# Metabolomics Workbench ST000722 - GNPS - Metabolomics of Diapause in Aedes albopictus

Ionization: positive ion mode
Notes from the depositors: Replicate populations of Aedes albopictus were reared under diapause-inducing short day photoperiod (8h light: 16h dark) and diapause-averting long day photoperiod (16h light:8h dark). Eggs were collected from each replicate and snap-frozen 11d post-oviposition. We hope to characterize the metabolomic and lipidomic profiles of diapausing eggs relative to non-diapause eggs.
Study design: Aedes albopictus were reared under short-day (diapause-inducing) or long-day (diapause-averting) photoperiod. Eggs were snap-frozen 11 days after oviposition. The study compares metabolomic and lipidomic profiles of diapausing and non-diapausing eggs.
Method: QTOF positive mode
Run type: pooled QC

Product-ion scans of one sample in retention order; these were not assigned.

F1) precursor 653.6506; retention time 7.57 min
653.645 : 1.00
636.621 : 0.05
636.592 : 0.04
636.529 : 0.02
636.374 : 0.02
635.547 : 0.06
618.522 : 0.03
586.530 : 0.02
576.529 : 0.02
576.512 : 0.02
576.494 : 0.11
575.511 : 0.02
575.491 : 0.04
575.469 : 0.01
574.486 : 0.01
566.551 : 0.09
548.530 : 0.37
530.525 : 0.03
382.295 : 0.11
381.297 : 0.12
380.285 : 0.07
355.277 : 0.07
354.274 : 0.05
353.322 : 0.02
353.284 : 0.02
340.300 : 0.04
339.279 : 0.04
312.263 : 0.03
311.278 : 0.03
311.262 : 0.05
208.204 : 0.07
135.115 : 0.01
88.113 : 0.32
60.082 : 0.04
60.064 : 0.02
59.063 : 0.22

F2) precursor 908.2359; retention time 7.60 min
908.242 : 1.00
843.380 : 0.06
826.590 : 0.02
813.394 : 0.01
813.364 : 0.03
813.347 : 0.03
810.588 : 0.07
801.313 : 0.02
790.621 : 0.02
763.590 : 0.03
762.606 : 0.02
699.290 : 0.03
664.466 : 0.01
663.445 : 0.01
615.477 : 0.02
606.565 : 0.01
521.118 : 0.01
503.126 : 0.03
445.140 : 0.04
445.120 : 0.07
431.089 : 0.01
429.098 : 0.02
429.079 : 0.06
371.126 : 0.01
371.105 : 0.09
355.072 : 0.13
341.022 : 0.11
297.092 : 0.03
281.052 : 0.07
223.068 : 0.01

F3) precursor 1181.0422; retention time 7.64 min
1181.040 : 0.66
810.620 : 0.01
788.618 : 0.02
785.605 : 0.01
616.485 : 0.02
615.492 : 0.32
588.529 : 1.00
518.505 : 0.01

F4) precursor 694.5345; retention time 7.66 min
694.539 : 0.25
677.638 : 0.01
677.505 : 0.01
663.452 : 0.04
579.535 : 1.00
407.258 : 0.02
311.295 : 0.02
309.281 : 0.02
253.251 : 0.01

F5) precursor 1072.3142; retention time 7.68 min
1072.310 : 1.00
1037.271 : 0.11
1021.252 : 0.01
1021.210 : 0.01
799.215 : 0.01
682.482 : 0.01
665.458 : 0.01
664.456 : 0.02
663.439 : 0.01
577.137 : 0.02
519.137 : 0.02
503.106 : 0.04
445.122 : 0.11
429.091 : 0.08
371.102 : 0.13
355.070 : 0.12
341.018 : 0.04
297.082 : 0.01
281.051 : 0.03
267.001 : 0.01
223.064 : 0.01
221.086 : 0.01

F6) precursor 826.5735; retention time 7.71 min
826.570 : 1.00
823.948 : 0.01
808.674 : 0.01
767.557 : 0.01
767.490 : 0.14
685.615 : 0.01
162.954 : 0.01

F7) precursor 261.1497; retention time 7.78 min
244.111 : 0.14
226.141 : 0.35
226.110 : 0.07
208.146 : 0.27
201.057 : 0.34
201.031 : 0.20
190.168 : 0.26
160.008 : 0.18
159.034 : 0.37
140.996 : 0.39
140.000 : 0.86
123.118 : 0.21
99.980 : 0.37
99.042 : 0.09
98.977 : 1.00

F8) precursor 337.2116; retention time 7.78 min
337.213 : 0.43
279.096 : 0.03
59.063 : 1.00

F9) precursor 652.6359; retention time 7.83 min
652.631 : 1.00
650.553 : 0.01
635.613 : 0.01
635.601 : 0.01
635.537 : 0.01
635.511 : 0.02
635.413 : 0.04
575.584 : 0.01
575.532 : 0.01
575.491 : 0.02
379.284 : 0.01
374.332 : 0.04
355.298 : 0.02
351.247 : 0.01
88.111 : 0.01
60.063 : 0.01
59.063 : 0.11

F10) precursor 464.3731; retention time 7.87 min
464.379 : 1.00
447.424 : 0.13
447.129 : 0.03
431.100 : 0.25
382.400 : 0.13
343.021 : 0.06
74.098 : 0.65

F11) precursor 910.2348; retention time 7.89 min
910.242 : 1.00
815.353 : 0.01
632.494 : 0.40
631.531 : 0.03
631.492 : 0.22
519.114 : 0.01
447.155 : 0.01
447.122 : 0.03
446.153 : 0.01
446.120 : 0.03
445.141 : 0.01
445.119 : 0.04
431.105 : 0.01
431.084 : 0.03
430.087 : 0.02
430.069 : 0.02
429.095 : 0.07
429.071 : 0.02
413.279 : 0.01
373.097 : 0.05
372.097 : 0.06
371.103 : 0.09
357.065 : 0.04
356.067 : 0.03
356.045 : 0.01
355.070 : 0.10
343.016 : 0.03
301.133 : 0.01
299.080 : 0.02
298.087 : 0.01
281.062 : 0.03
281.050 : 0.02
267.012 : 0.01
266.995 : 0.01
223.063 : 0.01
207.028 : 0.01

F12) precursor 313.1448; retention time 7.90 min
313.142 : 0.36
257.239 : 0.06
239.236 : 0.02
239.074 : 0.03
205.085 : 0.23
149.022 : 1.00
137.063 : 0.02
125.125 : 0.02
95.087 : 0.03
91.054 : 0.58
67.055 : 0.02
65.039 : 0.03
57.078 : 0.02
57.070 : 0.03
